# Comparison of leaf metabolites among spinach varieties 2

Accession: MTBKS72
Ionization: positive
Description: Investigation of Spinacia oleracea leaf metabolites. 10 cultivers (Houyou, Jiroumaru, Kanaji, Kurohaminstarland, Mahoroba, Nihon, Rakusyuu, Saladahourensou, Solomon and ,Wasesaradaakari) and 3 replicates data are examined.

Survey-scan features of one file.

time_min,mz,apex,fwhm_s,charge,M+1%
37.48,235.181,1.5e5,34,-,-
37.48,541.282,6.0e4,10,-,-
37.79,476.278,3.2e5,10,1,24
37.79,691.016,4.3e4,10,-,-
37.79,614.240,4.2e4,13,-,-
37.82,540.947,1.5e5,170,-,-
37.87,691.005,4.6e4,20,-,-
37.87,614.226,4.6e4,13,-,-
37.93,552.804,3.9e4,13,-,-
38.28,235.181,1.4e5,26,-,-
38.44,235.181,1.3e5,15,-,-
38.84,235.181,1.3e5,9,-,-
38.84,518.325,1.0e5,13,1,29
38.90,691.043,4.2e4,20,-,-
38.90,614.265,4.1e4,45,-,-
38.93,679.390,4.9e4,11,1,36
38.96,235.181,1.5e5,36,-,-
39.08,614.258,3.9e4,15,-,-
39.48,235.181,1.4e5,11,1,20
39.48,541.282,6.2e4,41,-,-
39.55,614.255,4.0e4,25,-,-
39.58,518.325,4.4e5,12,1,25
39.58,478.293,2.8e5,11,1,26
39.60,691.030,4.2e4,34,-,-
39.63,614.248,4.0e4,21,-,-
39.65,235.181,1.6e5,14,-,-
39.65,1102.814,4.2e4,14,-,-
39.70,541.281,5.6e4,25,-,-
39.77,655.390,3.2e5,9,1,36
39.77,637.380,5.9e4,11,1,46
39.77,493.338,3.8e4,12,1,16
39.80,672.417,1.3e5,11,1,33
39.83,599.410,2.4e5,10,1,38
39.88,284.332,4.0e5,9,1,20
39.88,691.014,4.3e4,10,-,-
39.88,614.237,4.2e4,13,-,-
39.91,541.282,6.7e4,28,-,-
40.01,235.181,1.5e5,21,1,19
40.13,540.947,1.5e5,305,-,-
40.27,478.293,4.4e5,11,1,22
40.33,235.181,1.5e5,8,-,-
40.38,541.282,6.3e4,29,-,-
40.47,614.249,4.3e4,22,-,-
40.49,235.181,1.4e5,39,-,-
40.49,497.311,7.2e4,9,1,24
40.49,532.349,5.8e4,12,1,25
40.49,515.322,5.6e4,10,1,26
40.68,655.390,2.0e5,10,1,35
40.68,493.338,4.1e4,10,1,29
40.72,672.417,1.2e5,12,1,33
40.87,614.268,4.6e4,9,-,-
40.90,541.281,7.1e4,13,-,-
41.09,515.322,6.3e5,11,1,29
41.09,532.349,2.5e5,15,1,28
41.09,1029.633,1.3e5,11,1,58
41.09,353.269,1.0e5,13,1,25
41.09,1046.661,8.6e4,11,1,72
41.09,1123.593,4.8e4,11,1,63
41.09,691.034,4.4e4,7,-,-
41.12,497.312,1.1e5,13,1,30
41.15,423.275,4.1e4,11,-,-
41.15,691.015,3.8e4,11,-,-
41.21,235.181,1.7e5,22,1,14
41.24,691.002,4.1e4,22,-,-
41.27,483.272,7.5e4,35,1,28
41.27,541.281,7.2e4,17,-,-
41.34,614.235,3.9e4,13,-,-
41.66,583.415,6.1e5,11,1,42
41.66,614.244,4.2e4,20,-,-
41.85,235.181,1.6e5,22,-,-
41.88,691.023,4.2e4,25,-,-
41.94,691.035,4.4e4,12,-,-
41.94,614.255,4.1e4,19,-,-
41.99,520.340,1.2e5,15,1,32
42.17,235.181,1.5e5,21,-,-
42.20,541.282,6.7e4,137,-,-
42.29,614.231,4.4e4,22,-,-
42.50,235.181,1.5e5,21,1,17
42.50,614.247,4.0e4,15,-,-
42.50,691.025,4.0e4,13,-,-
42.55,454.293,7.5e5,12,1,19
42.55,907.578,5.6e4,12,1,53
42.81,235.181,1.6e5,12,-,-
42.98,520.340,3.4e5,15,1,27
42.98,235.181,1.4e5,11,-,-
43.14,614.224,4.0e4,15,-,-
43.14,690.999,3.8e4,13,-,-
43.23,235.181,1.4e5,13,-,-
43.41,614.250,3.9e4,16,-,-
43.44,235.181,1.6e5,25,-,-
43.80,480.309,1.0e5,16,1,24
43.92,235.181,1.6e5,7,-,-
44.16,614.228,3.9e4,36,-,-
44.35,691.003,4.1e4,36,-,-
44.46,235.181,1.7e5,55,-,-
44.61,691.000,4.1e4,14,-,-
44.63,235.181,1.3e5,12,-,-
44.86,775.535,3.9e5,70,1,50
44.93,235.181,1.5e5,7,-,-
44.93,654.510,4.9e4,67,-,-
44.93,691.025,4.7e4,18,-,-
44.93,614.247,4.7e4,16,-,-
44.93,1279.203,4.4e4,74,2,81
44.93,956.620,4.1e4,74,-,-
44.96,954.613,2.3e5,85,-,-
44.96,1118.721,1.2e5,87,1,65
45.02,613.483,7.9e5,67,1,41
45.02,937.587,2.1e5,70,1,58
45.11,235.181,1.5e5,13,-,-
45.14,777.542,4.9e4,69,-,-
45.14,939.594,4.2e4,62,-,-
45.17,235.181,1.4e5,13,-,-
45.26,955.617,1.2e5,85,-,-
45.43,541.281,4.0e4,26,-,-
45.49,235.181,1.5e5,19,-,-
45.49,691.035,3.9e4,21,-,-
45.61,614.244,3.9e4,14,-,-
45.76,235.181,1.6e5,7,-,-
45.82,691.024,3.8e4,21,-,-
45.94,601.426,2.1e5,27,1,39
46.09,235.181,1.5e5,16,-,-
46.27,235.181,1.4e5,15,-,-
46.40,235.181,1.5e5,19,1,16
46.43,541.282,4.2e4,64,3,60
46.55,235.181,1.4e5,17,-,-
46.71,541.282,4.9e4,13,-,-
46.77,235.181,1.5e5,13,-,-
46.89,235.181,1.7e5,42,1,16
47.31,235.181,1.4e5,5,-,-
47.34,1184.662,4.6e4,53,-,-
47.42,1183.659,4.1e4,59,-,-
47.48,765.534,1.7e5,53,1,24
47.48,1355.775,6.0e4,50,1,86
47.48,601.426,5.4e4,27,1,46
47.48,587.459,4.4e4,43,1,23
47.51,778.546,5.0e4,41,1,51
47.51,691.006,4.4e4,19,-,-
47.51,614.230,4.1e4,19,-,-
47.53,817.557,4.9e4,44,-,-
47.56,585.452,6.0e5,39,1,39
47.56,764.531,3.4e5,55,-,-
47.56,1493.996,6.2e4,34,1,97
47.59,747.504,3.1e5,43,1,44
47.59,626.479,4.6e4,39,-,-
47.79,235.181,1.5e5,17,-,-
47.79,1184.162,4.7e4,57,1,45
48.08,235.181,1.5e5,22,-,-
48.23,541.281,5.4e4,33,-,-
48.48,541.282,4.9e4,62,-,-
48.48,839.497,4.1e4,121,-,-
48.57,235.181,1.6e5,29,1,17
48.72,496.340,7.3e4,55,-,-
49.33,235.181,1.5e5,46,-,-
49.51,541.281,4.1e4,108,3,50
49.55,615.405,4.7e4,26,1,38
49.67,235.181,1.6e5,33,-,-
50.30,235.181,2.3e5,30,-,-
50.30,1139.651,9.7e4,272,1,67
50.33,1124.680,1.3e5,337,-,-
50.33,619.437,4.3e4,10,1,45
50.41,235.181,1.9e5,29,-,-
50.79,607.292,7.5e4,28,1,45
50.88,619.437,8.0e4,10,1,43
51.11,280.264,6.8e4,10,1,22
51.28,235.181,2.0e5,38,-,-
51.40,775.536,3.9e4,18,1,40
51.43,792.562,6.1e4,25,1,47
51.83,235.181,2.2e5,37,1,16
51.89,1088.634,4.9e4,28,-,-
52.16,235.181,2.1e5,12,-,-
52.42,235.181,2.2e5,25,-,-
52.57,792.562,6.3e4,18,1,49
52.63,235.181,2.3e5,12,1,16
52.63,1123.676,2.0e5,331,-,-
52.77,235.181,2.2e5,30,-,-
52.97,691.049,4.1e4,10,-,-
52.97,614.269,3.8e4,15,-,-
53.00,766.546,4.9e4,18,1,55
53.11,617.421,2.4e5,18,1,44
53.14,599.410,5.8e5,18,1,41
53.35,236.185,4.0e4,11,-,-
53.38,601.426,1.3e5,14,1,41
53.43,235.181,2.1e5,22,-,-
53.46,615.405,6.4e4,17,1,44
53.48,583.415,6.3e4,38,1,40
53.75,235.181,1.9e5,10,1,19
53.77,1125.683,5.0e4,332,-,-
53.85,235.181,2.0e5,18,1,18
54.02,613.483,2.0e5,22,1,41
54.02,775.535,6.9e4,20,1,44
54.05,792.562,1.3e5,29,1,53
54.05,845.589,4.1e4,26,1,46
54.11,806.578,5.1e4,27,1,54
54.11,1383.805,5.0e4,24,1,100
54.14,236.185,4.0e4,16,-,-
54.29,586.455,3.9e4,29,-,-
54.43,885.552,6.4e4,88,-,-
54.43,747.504,4.4e4,27,1,47
54.49,235.181,2.2e5,20,-,-
54.52,585.452,1.0e5,29,-,-
54.55,926.582,8.2e4,40,1,54
54.55,1133.741,3.8e4,88,-,-
54.81,282.280,1.5e5,15,1,24
54.89,235.181,2.2e5,32,1,17
54.92,1132.737,5.4e4,88,-,-
54.92,886.555,4.1e4,86,-,-
55.03,810.414,2.2e6,17,2,90
55.03,540.613,1.1e6,8,3,79
55.03,1101.696,3.2e5,8,1,59
55.03,691.018,8.0e4,10,-,-
55.03,405.458,6.9e4,17,-,-
55.03,552.815,6.6e4,5,-,-
55.03,541.612,6.4e4,10,-,-
55.03,789.728,5.5e4,10,-,-
55.03,921.342,4.7e4,12,-,-
55.03,1105.600,4.6e4,12,-,-
55.03,394.873,4.5e4,10,-,-
55.03,502.562,4.2e4,8,-,-
55.05,609.281,1.5e6,16,1,33
55.05,376.039,1.1e6,16,1,14
55.05,235.181,3.5e5,14,1,16
55.05,380.033,2.7e5,19,1,15
55.05,405.207,8.7e4,17,-,-
55.05,1360.757,7.0e4,23,2,144
55.05,691.009,6.1e4,10,-,-
55.05,1362.257,5.2e4,14,-,-
55.05,1381.981,4.4e4,12,-,-
55.08,1080.551,7.3e4,21,3,109
55.23,614.257,6.2e4,9,-,-
55.23,691.037,6.0e4,7,-,-
55.23,789.746,5.3e4,5,-,-
55.23,552.834,5.1e4,11,-,-
55.23,394.884,4.5e4,7,-,-
55.47,541.282,6.2e4,10,-,-
55.47,308.001,5.6e4,19,1,17
55.49,235.181,2.1e5,22,1,19
55.49,1080.215,4.1e4,10,-,-
55.55,235.181,1.6e5,14,-,-
55.85,308.001,4.9e4,41,-,-
56.11,235.181,1.5e5,28,-,-
56.11,309.998,4.0e4,11,-,-
56.14,540.613,7.1e4,9,3,83
56.68,811.418,3.4e5,15,-,-
56.68,235.181,1.4e5,13,1,16
56.68,811.919,1.1e5,13,-,-
56.68,540.613,5.4e4,11,3,58
56.68,810.386,4.6e4,13,1,41
